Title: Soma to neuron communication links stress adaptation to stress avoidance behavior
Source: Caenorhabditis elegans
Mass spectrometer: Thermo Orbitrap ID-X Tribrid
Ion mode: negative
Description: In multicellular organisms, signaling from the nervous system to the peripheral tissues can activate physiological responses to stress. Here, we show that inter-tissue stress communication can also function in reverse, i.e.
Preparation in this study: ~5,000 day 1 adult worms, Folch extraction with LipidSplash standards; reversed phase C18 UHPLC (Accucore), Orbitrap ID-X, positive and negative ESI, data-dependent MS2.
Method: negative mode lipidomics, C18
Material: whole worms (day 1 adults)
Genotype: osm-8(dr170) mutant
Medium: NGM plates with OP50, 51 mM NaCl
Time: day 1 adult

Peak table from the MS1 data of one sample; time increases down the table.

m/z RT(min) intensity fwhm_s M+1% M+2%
433.1168 0.64 2.5e5 6 - -
314.0799 0.64 2.4e5 6 - -
274.0389 0.66 2.4e5 5 - -
353.0133 0.69 3.2e5 10 - -
305.0229 0.74 1.5e6 6 - -
387.0258 0.74 1.1e6 5 - -
333.1927 0.74 2.5e5 8 - -
303.0848 0.76 7.2e5 8 14 -
338.1244 0.76 5.5e5 8 20 -
351.2034 0.76 4.5e5 8 - -
278.1033 0.76 3.8e5 8 - -
297.1342 0.79 2.9e5 15 17 -
299.0263 0.84 4.4e6 8 3 13
457.1612 0.84 9.6e5 8 25 -
271.1913 0.84 3.9e5 9 23 -
279.1236 0.84 3.7e5 16 24 -
253.1443 0.84 3.4e5 21 14 -
274.1811 0.84 3.2e5 8 - -
331.2125 0.84 2.7e5 9 16 -
263.1286 0.84 2.4e5 15 17 -
300.0256 0.87 7.6e5 9 10 13
281.1394 0.87 2.5e5 22 16 -
294.0694 0.92 3.1e5 9 - -
293.0701 0.94 2.4e6 9 7 8
311.0806 0.94 2.7e5 9 - -
347.0570 0.94 2.3e5 8 - -
358.9927 0.97 7.3e5 12 21 13
309.1705 0.97 4.6e5 15 17 -
377.0033 0.99 4.6e5 15 28 22
375.0416 0.99 4.1e5 14 - -
465.2347 0.99 3.0e5 9 24 -
373.0448 1.02 2.3e6 14 - -
293.1755 1.02 1.4e6 12 - -
277.1444 1.02 5.7e5 8 - -
374.0436 1.02 5.6e5 14 10 -
317.1392 1.04 3.9e5 8 - -
265.1477 1.07 1.5e6 17 15 -
263.0646 1.07 2.6e5 8 - -
445.0658 1.07 2.3e5 18 - -
374.2445 1.09 2.1e6 11 22 -
434.2656 1.09 1.2e6 11 25 -
294.1789 1.09 3.2e5 11 - -
437.2398 1.09 2.8e5 12 - -
368.0880 1.12 3.3e5 26 - -
328.1664 1.12 2.7e5 8 - -
510.9890 1.12 2.3e5 17 - -
261.1494 1.14 3.5e5 17 - -
371.1713 1.14 2.4e5 12 - -
473.2398 1.17 5.0e5 14 - -
287.1862 1.17 4.6e5 12 14 -
273.1342 1.17 4.0e5 34 - -
263.1650 1.17 3.2e5 11 - -
283.1185 1.17 3.2e5 15 16 -
285.2069 1.17 2.4e5 20 - -
391.1969 1.17 2.4e5 18 28 -
325.2382 1.17 2.3e5 12 - -
473.2177 1.20 8.9e7 11 27 4
367.0886 1.20 2.6e6 24 - -
459.2020 1.20 1.4e6 14 31 -
449.1732 1.20 1.2e6 12 30 30
433.0115 1.20 1.2e6 18 32 21
255.1963 1.20 5.1e5 12 - -
333.1553 1.20 5.0e5 15 21 -
317.1603 1.20 4.8e5 18 21 -
887.4210 1.20 4.5e5 8 58 25
331.1396 1.20 4.5e5 20 - -
289.1292 1.20 3.6e5 20 - -
489.2126 1.20 3.5e5 15 45 -
447.2232 1.20 3.3e5 11 - -
345.1550 1.20 3.1e5 24 25 -
535.2330 1.20 2.9e5 12 43 -
375.1658 1.20 2.9e5 12 - -
435.2229 1.20 2.6e5 11 - -
401.2177 1.20 2.5e5 14 - -
311.2226 1.20 2.5e5 14 - -
445.1992 1.22 1.6e6 14 26 -
309.1193 1.22 5.2e5 9 - -
369.0854 1.22 4.0e5 18 - -
448.1739 1.22 3.4e5 14 - -
421.1549 1.22 2.9e5 12 - -
371.0471 1.22 2.7e5 12 - -
407.1918 1.22 2.7e5 18 - -
431.1837 1.22 2.4e5 9 - -
291.0908 1.22 2.2e5 9 - -
436.2465 1.30 2.3e5 12 - -
293.1244 1.35 2.7e6 12 11 7
413.1964 1.35 2.4e5 15 - -
265.1477 1.37 2.6e6 8 14 4
359.0471 1.48 1.1e6 11 15 13
299.0262 1.48 8.5e5 12 4 -
293.1392 1.53 4.0e5 12 15 -
361.1324 1.60 5.7e5 12 10 14
313.0783 1.60 3.6e5 14 - -
353.0909 1.68 6.5e5 12 6 10
293.0700 1.68 2.7e5 12 - -
507.0303 1.73 2.4e5 23 38 -
441.1073 1.78 5.8e5 20 24 19
314.2335 1.81 4.6e5 11 21 -
271.2277 1.81 3.5e5 21 20 -
498.2622 1.83 5.7e5 8 28 -
